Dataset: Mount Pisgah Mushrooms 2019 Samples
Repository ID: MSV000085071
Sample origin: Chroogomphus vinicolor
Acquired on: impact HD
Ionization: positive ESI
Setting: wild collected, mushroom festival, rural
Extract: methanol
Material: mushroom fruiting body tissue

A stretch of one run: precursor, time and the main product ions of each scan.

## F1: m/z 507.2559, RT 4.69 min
(95.0554,1370)
(109.0739,1017)
(135.0892,1432)
(137.1063,1276)
(149.1076,1279)
(179.0127,1101)
(184.0523,1091)
(191.1581,10000)
(192.1622,2546)
(195.0076,1597)
(197.0229,2261)
(221.0252,1383)
(249.0213,958)
(369.1978,1807)

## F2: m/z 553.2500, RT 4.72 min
(246.0444,338)
(259.0537,10000)
(260.0565,1416)
(273.1674,337)
(303.0468,305)
(409.1909,659)
(449.2335,882)
(509.2583,3008)
(510.2617,931)

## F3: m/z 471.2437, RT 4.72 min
(86.0284,1597)
(119.0580,1392)
(130.0227,3611)
(135.0906,1373)
(174.0353,1829)
(176.0479,1973)
(192.0447,1377)
(218.0271,2600)
(220.0431,8965)
(222.0593,1754)
(264.0351,8208)
(281.0628,10000)
(282.0644,1703)
(341.1869,1466)

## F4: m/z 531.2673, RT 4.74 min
(86.0281,1107)
(130.0235,2668)
(135.0902,1033)
(174.0345,1375)
(176.0491,2732)
(218.0261,3167)
(220.0420,7710)
(221.0463,1548)
(237.0694,938)
(246.0245,1149)
(264.0350,8057)
(265.0385,1302)
(281.0629,10000)
(282.0673,1331)

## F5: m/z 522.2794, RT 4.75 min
(81.0368,412)
(88.0080,1055)
(95.0543,712)
(98.9543,1044)
(106.0211,471)
(123.0895,422)
(154.9867,1508)
(172.9993,1638)
(245.2096,412)
(263.2236,1089)
(337.2632,10000)
(338.2658,2203)
(350.2590,1310)
(351.2622,435)

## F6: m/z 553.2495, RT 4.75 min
(107.0528,375)
(135.0908,318)
(246.0423,339)
(259.0543,10000)
(260.0603,847)
(273.1714,396)
(337.2644,729)
(409.1924,411)
(449.2315,475)
(450.2391,325)
(473.1924,972)
(474.1857,482)
(509.2571,2720)
(510.2615,1154)

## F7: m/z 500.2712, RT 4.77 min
(95.0542,695)
(109.0716,639)
(120.9392,4937)
(135.0917,742)
(163.9854,3333)
(191.1603,1017)
(194.9821,696)
(337.2628,10000)
(338.2673,2185)
(359.2461,1516)
(457.2263,3953)
(458.2307,1134)
(473.1939,596)
(500.2678,1182)

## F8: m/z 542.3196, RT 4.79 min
(86.0649,970)
(95.0548,474)
(104.0782,367)
(146.9572,10000)
(164.9698,325)
(184.0518,545)
(240.0836,325)
(337.2634,6519)
(338.2669,1566)
(359.2458,711)
(483.2440,5923)
(484.2475,1650)
(485.2502,324)
(542.3194,2318)

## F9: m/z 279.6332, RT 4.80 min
(86.0645,2517)
(104.0780,1564)
(109.0727,688)
(112.9629,1846)
(124.9735,4033)
(136.9069,1042)
(162.9230,1635)
(166.0393,1027)
(180.9375,1186)
(181.0047,2426)
(184.0528,10000)
(185.0580,725)
(198.9491,822)
(240.0832,6543)

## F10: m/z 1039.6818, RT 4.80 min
(184.0524,10000)
(185.0558,868)
(520.3365,4951)
(521.3414,1606)
(522.3432,313)
(542.3192,1160)
(543.3223,315)
(1039.6814,764)

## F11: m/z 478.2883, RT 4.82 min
(81.0372,401)
(95.0551,606)
(109.0730,366)
(123.0898,322)
(154.9856,365)
(172.9971,319)
(263.2215,447)
(306.2670,1978)
(307.2701,499)
(337.2632,10000)
(338.2664,2463)
(339.2703,356)

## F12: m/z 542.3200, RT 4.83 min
(95.0552,581)
(104.0779,2296)
(107.0570,459)
(146.9572,4766)
(178.0280,900)
(189.1396,501)
(246.0198,1131)
(337.2627,2908)
(338.2678,884)
(425.1240,744)
(439.2103,528)
(483.2436,10000)
(484.2476,3127)
(542.3171,2915)

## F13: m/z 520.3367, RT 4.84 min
(86.0647,440)
(104.0777,2063)
(124.9731,586)
(184.0524,10000)
(185.0557,640)
(502.3249,439)
(520.3364,1582)

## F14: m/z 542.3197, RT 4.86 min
(86.0649,663)
(104.0778,3779)
(146.9575,2192)
(184.0512,328)
(337.2635,1306)
(338.2652,311)
(483.2437,10000)
(484.2476,2815)
(542.3170,1342)

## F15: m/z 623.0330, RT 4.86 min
(289.9327,511)
(331.9427,612)
(351.9477,488)
(393.9641,1318)
(395.9596,445)
(413.9709,858)
(415.9654,762)
(455.9801,1123)
(475.9880,1717)
(477.9865,2809)
(540.0023,7779)
(541.0036,981)
(558.0168,2152)
(623.0322,10000)

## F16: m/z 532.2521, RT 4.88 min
(107.0561,351)
(135.0906,628)
(174.0331,1346)
(176.0124,854)
(218.0269,2727)
(219.0298,495)
(220.0424,4299)
(221.0452,714)
(236.0382,1281)
(264.0355,3545)
(265.0385,486)
(282.0471,10000)
(283.0506,1388)
(341.1881,431)

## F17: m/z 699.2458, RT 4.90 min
(135.0911,1110)
(149.1082,833)
(160.9997,1100)
(191.1591,5273)
(192.1623,833)
(283.0101,10000)
(284.0131,1498)
(285.0242,1527)
(401.0581,747)
(429.0531,1168)
(445.0514,1180)
(509.0674,1121)
(599.5027,799)
(663.2245,719)

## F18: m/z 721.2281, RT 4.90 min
(439.0369,933)
(485.0449,1852)
(486.0440,490)
(511.0249,10000)
(512.0255,2900)
(513.0309,688)
(529.0331,8770)
(530.0377,2062)
(531.0486,456)
(599.5044,349)
(621.4899,437)
(703.2105,739)
(704.2106,320)
(721.2255,2629)

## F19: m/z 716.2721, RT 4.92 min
(191.1581,3533)
(283.0088,10000)
(284.0160,2979)
(285.0208,1636)
(429.0562,1569)
(445.0495,2551)
(485.0433,2583)
(509.0653,2374)
(511.0225,9658)
(529.0348,7861)
(575.4956,1443)
(599.5071,4473)
(600.5130,1820)
(621.4875,3230)

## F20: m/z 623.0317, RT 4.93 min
(331.9431,894)
(351.9506,697)
(393.9626,1822)
(413.9704,1062)
(415.9668,856)
(455.9835,1470)
(475.9892,1802)
(477.9848,2872)
(540.0045,8132)
(541.0090,798)
(558.0151,3010)
(623.0311,10000)

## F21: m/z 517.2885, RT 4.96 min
(128.0436,2759)
(130.0599,10000)
(131.0640,873)
(154.0267,614)
(172.0382,2561)
(174.0545,1078)
(176.0486,1960)
(184.0537,3013)
(220.0426,5366)
(222.0556,624)
(263.0877,635)
(264.0356,793)
(281.1003,2197)
(325.0916,2074)

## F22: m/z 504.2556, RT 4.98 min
(102.0255,422)
(107.0563,472)
(135.0909,428)
(136.0136,408)
(164.0114,4705)
(165.0159,362)
(182.0235,625)
(192.0083,648)
(192.0458,320)
(210.0210,10000)
(211.0249,858)
(236.0367,305)
(254.0506,7280)
(255.0535,1017)

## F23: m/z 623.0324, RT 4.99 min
(290.9170,475)
(331.9459,695)
(351.9493,526)
(353.9438,395)
(393.9629,1632)
(413.9691,1033)
(415.9657,1098)
(455.9842,1533)
(475.9877,1802)
(477.9852,3112)
(540.0038,7896)
(541.0071,773)
(558.0139,2573)
(623.0316,10000)

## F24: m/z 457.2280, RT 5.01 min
(81.0391,548)
(95.0547,1130)
(109.0725,994)
(120.9382,2216)
(133.0759,621)
(147.0934,603)
(194.9823,844)
(220.0423,1306)
(266.0512,1227)
(337.2632,10000)
(338.2665,2590)
(339.2715,506)
(359.2464,1036)
(457.2266,2347)

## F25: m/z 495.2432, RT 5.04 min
(192.0448,327)
(236.0384,396)
(246.0460,307)
(259.0538,10000)
(260.0565,1469)
(451.2509,2396)
(452.2547,784)

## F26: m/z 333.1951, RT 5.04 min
(81.0372,1650)
(93.0393,1539)
(95.0554,3621)
(107.0571,1554)
(109.0725,2986)
(112.9956,2188)
(121.0380,1202)
(121.0734,1685)
(123.0901,1611)
(135.0914,2781)
(137.1084,922)
(140.9934,10000)
(191.1591,3137)
(197.0609,1735)

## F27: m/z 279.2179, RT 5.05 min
(67.0194,2152)
(81.0376,7993)
(93.0393,2981)
(95.0551,10000)
(107.0563,3438)
(109.0727,3665)
(121.0737,2267)
(131.0591,2798)
(135.0897,5044)
(164.0112,2230)
(174.0334,2649)
(176.0133,9077)
(176.0491,3000)
(218.0265,2234)

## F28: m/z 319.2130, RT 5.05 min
(93.0373,997)
(107.0558,1021)
(109.0353,1049)
(109.0721,1049)
(111.0554,661)
(121.0734,673)
(123.0541,2939)
(135.0566,1356)
(163.0907,528)
(179.1221,10000)
(185.0786,586)
(265.1641,1976)
(303.2182,580)
(319.2134,1443)

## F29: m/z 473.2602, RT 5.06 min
(86.0283,1321)
(130.0237,3171)
(174.0334,2136)
(176.0127,1499)
(176.0491,3638)
(218.0267,4470)
(220.0425,9888)
(221.0458,1383)
(236.0389,1342)
(246.0238,1909)
(264.0355,10000)
(265.0391,1460)
(281.0629,8042)
(282.0661,1259)

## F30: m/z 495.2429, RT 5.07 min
(95.0552,335)
(98.9539,422)
(154.9869,851)
(246.0452,452)
(259.0540,10000)
(260.0562,1383)
(263.2213,470)
(303.0477,397)
(337.2629,1395)
(338.2666,412)
(451.2509,2103)
(452.2528,814)

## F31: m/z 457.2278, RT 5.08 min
(107.0569,815)
(120.9390,995)
(164.0116,10000)
(165.0163,862)
(166.0268,895)
(194.9829,2251)
(206.0259,1683)
(210.0206,9043)
(223.0536,1650)
(267.0463,1855)
(337.2635,3589)
(338.2671,901)
(439.2158,846)
(457.2273,5483)

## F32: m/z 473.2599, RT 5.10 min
(86.0285,1030)
(130.0234,3296)
(174.0329,2158)
(176.0130,1161)
(176.0490,3574)
(218.0271,4082)
(220.0427,9790)
(221.0459,974)
(236.0377,1158)
(246.0246,1581)
(264.0356,10000)
(265.0385,1393)
(281.0630,9238)
(282.0661,1227)

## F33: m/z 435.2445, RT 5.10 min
(81.0375,1912)
(95.0553,2891)
(98.9543,5557)
(109.0726,2108)
(121.0736,1071)
(123.0890,1195)
(133.0738,1041)
(135.0899,1207)
(154.9869,6841)
(163.1263,1243)
(245.2085,1924)
(263.2226,3013)
(337.2626,10000)
(338.2686,1713)

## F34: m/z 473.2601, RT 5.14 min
(86.0281,971)
(130.0235,1016)
(151.0154,1013)
(176.0127,3110)
(178.0284,10000)
(179.0318,1052)
(218.0271,637)
(220.0428,1245)
(222.0219,7788)
(223.0258,981)
(237.0706,906)
(264.0358,1216)
(281.0628,3574)
(282.0654,526)

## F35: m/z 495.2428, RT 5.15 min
(154.9873,379)
(246.0443,344)
(259.0530,10000)
(260.0562,1057)
(303.0450,301)
(337.2639,875)
(361.1645,463)
(373.1683,359)
(374.1620,359)
(451.2510,1624)

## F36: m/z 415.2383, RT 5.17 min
(222.0597,187)
(353.2343,663)
(354.2357,188)
(355.2140,5107)
(356.2172,1181)
(357.2176,183)
(371.2472,168)
(415.2386,10000)

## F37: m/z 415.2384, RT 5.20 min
(98.9557,196)
(107.0563,277)
(119.0576,248)
(123.0915,178)
(135.0908,250)
(154.9878,176)
(178.0276,540)
(222.0579,356)
(224.0378,1061)
(293.2086,182)
(353.2348,890)
(355.2134,4441)
(356.2188,1335)
(415.2373,10000)

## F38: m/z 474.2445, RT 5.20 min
(152.0106,359)
(174.0331,1708)
(176.0125,1218)
(178.0283,1181)
(218.0266,3235)
(219.0306,444)
(220.0423,4355)
(221.0459,527)
(224.0373,2126)
(236.0385,1383)
(264.0352,3813)
(265.0382,561)
(282.0470,10000)
(283.0506,1483)

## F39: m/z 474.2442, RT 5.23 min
(150.0307,649)
(153.0189,380)
(174.0336,554)
(176.0133,440)
(178.0285,5957)
(179.0322,578)
(180.0443,507)
(196.0415,740)
(218.0266,1096)
(220.0427,1403)
(224.0378,10000)
(225.0412,1231)
(264.0353,1301)
(282.0468,2485)

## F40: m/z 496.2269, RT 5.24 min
(135.0896,802)
(154.9879,728)
(202.0282,6138)
(246.0212,10000)
(247.0235,995)
(250.9712,736)
(259.0531,4060)
(260.0555,864)
(337.2632,827)
(399.1397,2090)
(409.1949,716)
(417.1489,811)
(452.2335,2456)
(453.2320,691)

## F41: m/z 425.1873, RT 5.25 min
(93.0376,420)
(95.0548,509)
(107.0568,422)
(121.0748,522)
(135.0917,559)
(149.1090,676)
(155.0097,584)
(161.1084,437)
(174.9782,10000)
(175.9819,1131)
(192.9907,569)
(236.0746,467)
(273.1685,4946)
(425.1885,686)

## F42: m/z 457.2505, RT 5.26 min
(109.0728,205)
(164.0123,181)
(194.9836,162)
(220.0418,377)
(266.0502,253)
(337.2634,320)
(379.2150,549)
(397.1027,164)
(397.2280,4424)
(398.2321,1493)
(399.2280,228)
(439.2427,523)
(440.2375,188)
(457.2500,10000)

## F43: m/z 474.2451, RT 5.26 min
(135.0906,2443)
(174.0328,1727)
(176.0126,2341)
(176.0484,2177)
(178.0284,5298)
(218.0269,4531)
(220.0427,7090)
(221.0455,1272)
(224.0377,10000)
(236.0391,1550)
(264.0346,7280)
(265.0386,1310)
(281.0619,3367)
(282.0464,5728)

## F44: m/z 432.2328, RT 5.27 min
(81.0376,513)
(95.0554,426)
(98.9547,551)
(133.0763,439)
(135.0925,498)
(154.9865,623)
(176.0122,388)
(178.0273,485)
(194.0242,1306)
(240.0331,3967)
(241.0383,657)
(337.2635,686)
(373.1905,10000)
(374.1933,1144)

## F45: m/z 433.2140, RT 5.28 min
(98.9539,1367)
(107.0566,1181)
(109.0735,2113)
(154.9866,4329)
(161.1123,1337)
(164.0110,2332)
(176.0099,1718)
(194.0248,3147)
(240.0323,10000)
(241.0389,1204)
(263.2236,2277)
(337.2651,6416)
(373.1895,3962)
(433.2139,3970)

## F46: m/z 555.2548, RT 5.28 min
(135.0923,599)
(192.9916,2452)
(308.9375,455)
(341.2340,10000)
(342.2373,3513)
(377.2342,510)
(393.2295,1422)
(419.2097,3301)
(420.2139,954)
(451.2379,954)
(452.2371,465)
(479.2349,8784)
(480.2377,3657)
(555.2506,740)

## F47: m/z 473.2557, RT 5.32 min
(130.0229,1869)
(135.0915,1368)
(174.0345,1406)
(176.0130,1396)
(176.0477,1974)
(178.0296,4048)
(218.0267,4851)
(220.0425,4900)
(224.0394,6562)
(236.0375,1925)
(264.0356,10000)
(281.0628,5127)
(282.0486,4634)
(369.2013,2649)

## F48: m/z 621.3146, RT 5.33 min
(259.0538,10000)
(260.0570,1234)
(341.2347,348)
(477.2562,410)
(477.9846,310)
(517.3003,1245)
(518.3044,452)
(540.0038,823)
(577.3229,4099)
(578.3258,1489)
(579.3309,324)

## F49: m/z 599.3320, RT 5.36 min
(86.0284,811)
(130.0235,2142)
(135.0909,781)
(176.0494,1576)
(218.0268,1956)
(220.0427,6060)
(221.0463,788)
(237.0708,831)
(246.0235,982)
(264.0358,7451)
(265.0386,1152)
(266.0494,673)
(281.0627,10000)
(282.0659,1503)

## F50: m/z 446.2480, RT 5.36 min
(136.0138,383)
(164.0112,5596)
(165.0144,510)
(182.0235,743)
(190.0284,398)
(192.0087,552)
(210.0208,10000)
(211.0240,1149)
(254.0500,6182)
(255.0531,871)

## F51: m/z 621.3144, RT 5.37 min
(259.0539,10000)
(260.0579,1787)
(331.9420,803)
(393.9622,1571)
(413.9722,983)
(415.9633,781)
(455.9815,1442)
(475.9895,1504)
(477.9842,2629)
(517.2995,1206)
(540.0043,6689)
(558.0136,1810)
(577.3250,4146)
(578.3265,1692)

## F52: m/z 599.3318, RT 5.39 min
(130.0237,1820)
(176.0486,1184)
(218.0262,1711)
(220.0431,5552)
(236.0396,645)
(237.0696,712)
(246.0232,1144)
(264.0356,6948)
(265.0417,617)
(266.0502,696)
(281.0630,10000)
(282.0685,1139)
(301.0193,1064)
(319.0309,890)

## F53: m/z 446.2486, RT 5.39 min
(81.0358,643)
(135.0905,483)
(164.0115,8008)
(165.0151,600)
(190.0292,716)
(192.0458,591)
(196.9619,1537)
(210.0211,10000)
(211.0224,1438)
(236.0376,495)
(254.0501,8398)
(255.0526,576)
(387.1395,536)
(415.1427,928)

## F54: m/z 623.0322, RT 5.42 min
(259.0539,10000)
(260.0566,1495)
(393.9635,1267)
(413.9714,569)
(415.9637,716)
(455.9828,1246)
(475.9890,1226)
(477.9859,1928)
(517.3000,1251)
(540.0029,6161)
(558.0140,1857)
(577.3233,3520)
(578.3246,883)
(623.0327,7935)

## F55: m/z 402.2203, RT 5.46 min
(81.0380,305)
(136.0137,705)
(164.0116,6270)
(165.0146,684)
(166.0278,444)
(182.0241,939)
(210.0208,10000)
(211.0238,1023)

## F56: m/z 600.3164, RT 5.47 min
(135.0910,464)
(174.0331,687)
(176.0135,394)
(218.0268,1656)
(220.0420,2913)
(221.0459,363)
(236.0388,899)
(264.0352,3115)
(265.0387,430)
(266.0515,316)
(281.0635,350)
(282.0469,10000)
(283.0501,1521)

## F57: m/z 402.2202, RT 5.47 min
(81.0372,387)
(136.0144,794)
(164.0118,6143)
(165.0138,565)
(166.0256,338)
(182.0233,896)
(210.0210,10000)
(211.0251,1044)

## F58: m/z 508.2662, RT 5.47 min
(95.0568,443)
(107.0201,5249)
(123.0166,580)
(152.0104,509)
(164.0114,2573)
(165.0319,1504)
(191.1595,426)
(210.0203,6836)
(211.0230,903)
(272.0758,418)
(316.0693,10000)
(317.0746,2052)

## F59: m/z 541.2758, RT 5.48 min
(135.0906,944)
(174.0338,792)
(178.0309,788)
(218.0272,1174)
(220.0427,3599)
(223.0026,1014)
(236.0374,811)
(264.0359,3225)
(282.0472,10000)
(283.0525,1674)
(405.2345,1209)
(465.2610,2473)
(466.2579,963)
(541.2753,1606)

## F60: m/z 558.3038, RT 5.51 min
(88.0077,300)
(107.0554,324)
(135.0910,402)
(164.0110,422)
(176.0115,467)
(178.0276,369)
(194.0241,1727)
(196.0400,397)
(210.0212,442)
(212.0378,308)
(222.0227,642)
(240.0336,10000)
(241.0371,1186)

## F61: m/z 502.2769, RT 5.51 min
(135.0888,356)
(164.0120,482)
(178.0648,526)
(206.0624,5747)
(207.0667,765)
(208.0760,409)
(252.0712,10000)
(253.0746,1818)
(441.2546,1063)

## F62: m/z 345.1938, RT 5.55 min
(81.0365,707)
(93.0385,800)
(105.0400,1039)
(107.0568,1740)
(109.0718,696)
(121.0719,925)
(135.0895,734)
(155.0105,626)
(203.1600,794)
(283.1897,5557)
(284.1917,914)
(285.1695,2708)
(343.2129,10000)
(345.1954,8794)

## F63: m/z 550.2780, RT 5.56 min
(91.0233,1097)
(107.0565,434)
(131.0222,677)
(135.0911,835)
(152.0120,434)
(200.9597,825)
(254.0643,1032)
(300.0743,10000)
(301.0209,482)
(301.0766,2747)
(341.2351,2434)
(459.2111,864)
(519.2305,3760)
(520.2374,1362)

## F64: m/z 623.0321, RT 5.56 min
(259.0532,1150)
(289.9289,747)
(331.9455,926)
(351.9529,677)
(393.9632,1685)
(413.9702,1119)
(415.9641,755)
(455.9834,1566)
(475.9869,1377)
(477.9860,3550)
(540.0043,9454)
(541.0098,1090)
(558.0165,2911)
(623.0321,10000)

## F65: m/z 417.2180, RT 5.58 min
(150.0313,511)
(178.0282,4783)
(179.0328,395)
(196.0406,480)
(224.0377,6348)
(225.0408,769)
(357.1935,7207)
(358.1976,1700)
(359.2014,230)
(417.2169,10000)

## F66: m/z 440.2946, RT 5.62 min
(104.0410,596)
(202.0265,735)
(246.0214,10000)
(247.0240,701)
(250.0552,615)
(264.0172,915)
(282.0274,1176)
(300.0394,1658)
(330.0430,1016)
(383.1445,3164)
(384.1482,654)
(399.1186,1316)
(401.1554,9385)
(402.1669,1082)

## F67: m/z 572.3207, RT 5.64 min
(107.0570,1016)
(121.0749,714)
(164.0118,2191)
(189.1478,695)
(203.1591,962)
(210.0201,10000)
(211.0243,1229)
(254.0498,8906)
(255.0509,1545)
(300.0742,870)
(336.0920,1268)
(528.2832,1477)
(529.2861,753)
(541.2184,2172)

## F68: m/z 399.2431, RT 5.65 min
(88.0806,602)
(121.0734,712)
(142.9871,665)
(164.0111,1221)
(191.0240,509)
(210.0207,2496)
(255.0593,579)
(262.9917,688)
(330.0452,822)
(331.0504,602)
(339.2210,7300)
(340.2208,1448)
(399.2429,10000)

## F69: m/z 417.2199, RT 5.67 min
(150.0312,696)
(151.0163,311)
(178.0289,7393)
(179.0326,655)
(196.0419,810)
(224.0380,10000)
(225.0409,1271)
(357.1947,1888)
(417.2189,2113)

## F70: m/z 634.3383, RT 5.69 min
(107.0201,2351)
(107.0568,305)
(135.0928,361)
(152.0095,318)
(164.0131,623)
(165.0314,689)
(210.0212,3486)
(211.0244,410)
(272.0787,441)
(316.0697,10000)
(317.0170,434)
(317.0724,1587)

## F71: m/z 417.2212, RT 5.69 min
(107.0570,307)
(150.0302,813)
(178.0284,7168)
(179.0318,647)
(180.0418,532)
(196.0378,553)
(224.0373,10000)
(225.0424,1003)
(357.1933,1132)
(358.1985,726)
(417.2188,2139)

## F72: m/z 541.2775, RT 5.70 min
(130.0258,1493)
(149.1084,1818)
(176.0495,1576)
(177.1432,1433)
(178.0272,1725)
(219.0117,1367)
(220.0431,4539)
(224.0381,3699)
(247.0103,1906)
(259.2278,1887)
(264.0345,7485)
(265.0389,1503)
(281.0634,10000)
(282.0683,1479)

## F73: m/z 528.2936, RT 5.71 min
(93.0394,363)
(107.0564,393)
(109.0732,382)
(119.0583,410)
(133.0760,342)
(135.0912,540)
(164.0112,4504)
(165.0166,460)
(166.0269,759)
(182.0250,754)
(210.0210,10000)
(211.0242,1057)

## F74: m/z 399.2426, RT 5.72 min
(164.0108,1068)
(210.0220,947)
(283.1081,631)
(381.2311,1586)
(399.2442,10000)

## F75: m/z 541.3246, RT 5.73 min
(86.0285,515)
(130.0236,1865)
(174.0329,730)
(176.0489,1595)
(218.0269,1610)
(220.0426,5332)
(221.0460,776)
(236.0394,671)
(237.0697,802)
(246.0231,1133)
(264.0356,7305)
(265.0388,1071)
(281.0627,10000)
(282.0660,1483)

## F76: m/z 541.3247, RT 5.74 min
(86.0284,751)
(130.0235,2146)
(174.0331,1036)
(176.0489,2001)
(218.0267,2371)
(220.0423,6514)
(221.0451,886)
(236.0389,862)
(237.0702,810)
(246.0235,1251)
(264.0352,8286)
(265.0388,1183)
(281.0627,10000)
(282.0660,1582)

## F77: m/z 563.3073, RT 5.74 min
(246.0442,373)
(259.0537,10000)
(260.0564,1272)
(303.0460,358)
(519.3154,2954)
(520.3184,1234)

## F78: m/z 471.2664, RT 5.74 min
(220.0428,396)
(281.0610,404)
(307.0994,296)
(341.2329,470)
(367.2521,3176)
(368.2555,971)
(395.2470,3030)
(396.2514,1168)
(411.2417,5127)
(412.2465,1902)
(427.2747,9775)
(428.2768,2937)
(429.2803,436)
(471.2663,10000)

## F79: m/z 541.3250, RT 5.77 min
(86.0285,682)
(130.0236,2087)
(174.0332,881)
(176.0489,1682)
(218.0263,2040)
(220.0424,5518)
(221.0459,670)
(236.0378,787)
(237.0706,897)
(246.0251,1009)
(264.0352,7686)
(265.0395,1196)
(281.0631,10000)
(282.0660,1520)

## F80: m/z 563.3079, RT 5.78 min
(236.0377,403)
(259.0541,10000)
(260.0580,1584)
(303.0002,338)
(303.0472,657)
(519.3154,4268)
(520.3190,1514)

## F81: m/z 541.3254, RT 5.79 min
(130.0234,1688)
(174.0338,1243)
(176.0484,2491)
(218.0266,1953)
(220.0422,7939)
(221.0467,930)
(224.0370,2690)
(236.0372,1001)
(237.0692,812)
(246.0235,1125)
(264.0349,8560)
(265.0383,1429)
(281.0629,10000)
(282.0652,1387)

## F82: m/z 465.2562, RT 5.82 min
(121.0744,191)
(135.0911,184)
(147.0916,181)
(223.0484,254)
(225.0283,300)
(226.0261,216)
(281.0382,204)
(299.0457,209)
(341.2322,443)
(342.2422,232)
(405.2322,5757)
(406.2350,1899)
(407.2420,233)
(465.2562,10000)

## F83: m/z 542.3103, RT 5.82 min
(135.0912,329)
(178.0283,3499)
(179.0316,425)
(180.0436,423)
(196.0404,356)
(222.0215,555)
(224.0374,10000)
(225.0411,1222)
(264.0355,345)
(281.0632,724)

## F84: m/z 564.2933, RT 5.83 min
(189.0196,510)
(202.0279,7773)
(203.0316,909)
(246.0209,10000)
(247.0240,1436)
(259.0535,4414)
(260.0547,581)
(341.2348,1270)
(460.2793,616)
(477.2560,642)
(519.3166,1268)
(520.3021,2942)
(521.3044,1179)
(564.2908,848)

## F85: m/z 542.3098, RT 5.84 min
(174.0332,611)
(176.0125,577)
(178.0283,4871)
(179.0322,569)
(218.0265,1415)
(220.0422,2365)
(222.0218,947)
(224.0377,10000)
(225.0408,1328)
(236.0382,616)
(264.0354,2529)
(281.0626,1052)
(282.0469,7129)
(283.0506,1118)

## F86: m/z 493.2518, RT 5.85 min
(174.9783,9683)
(175.9814,630)
(192.9903,310)
(341.2342,10000)
(342.2377,2257)
(343.2402,378)
(433.2279,344)
(493.2514,1715)

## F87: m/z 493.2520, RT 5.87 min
(174.9783,9678)
(175.9818,861)
(300.0730,309)
(341.2342,10000)
(342.2377,1672)
(493.2489,1260)

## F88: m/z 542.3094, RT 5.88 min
(130.0232,1120)
(174.0332,1461)
(176.0112,987)
(178.0290,4211)
(218.0272,2754)
(220.0429,5244)
(222.0217,1234)
(224.0376,10000)
(236.0378,1084)
(264.0345,6606)
(265.0383,1037)
(281.0633,4917)
(282.0469,9575)
(283.0509,1720)

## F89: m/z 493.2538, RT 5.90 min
(91.0230,1223)
(131.0233,335)
(152.0105,454)
(174.9783,862)
(254.0656,823)
(272.0779,529)
(300.0739,10000)
(301.0765,1580)
(341.2345,1011)

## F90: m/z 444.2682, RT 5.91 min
(164.0111,613)
(178.0632,822)
(196.0438,478)
(206.0628,4512)
(207.0634,371)
(210.0218,344)
(224.0736,501)
(232.0414,1019)
(233.0482,357)
(234.0623,410)
(252.0706,10000)
(253.0736,741)

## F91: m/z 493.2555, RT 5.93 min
(91.0224,2135)
(152.0105,914)
(174.9782,4585)
(207.0093,596)
(239.0386,618)
(254.0649,1228)
(259.0524,1025)
(300.0739,10000)
(301.0793,2423)
(302.0843,514)
(337.2673,788)
(341.2351,5391)
(342.2301,525)
(493.2503,851)
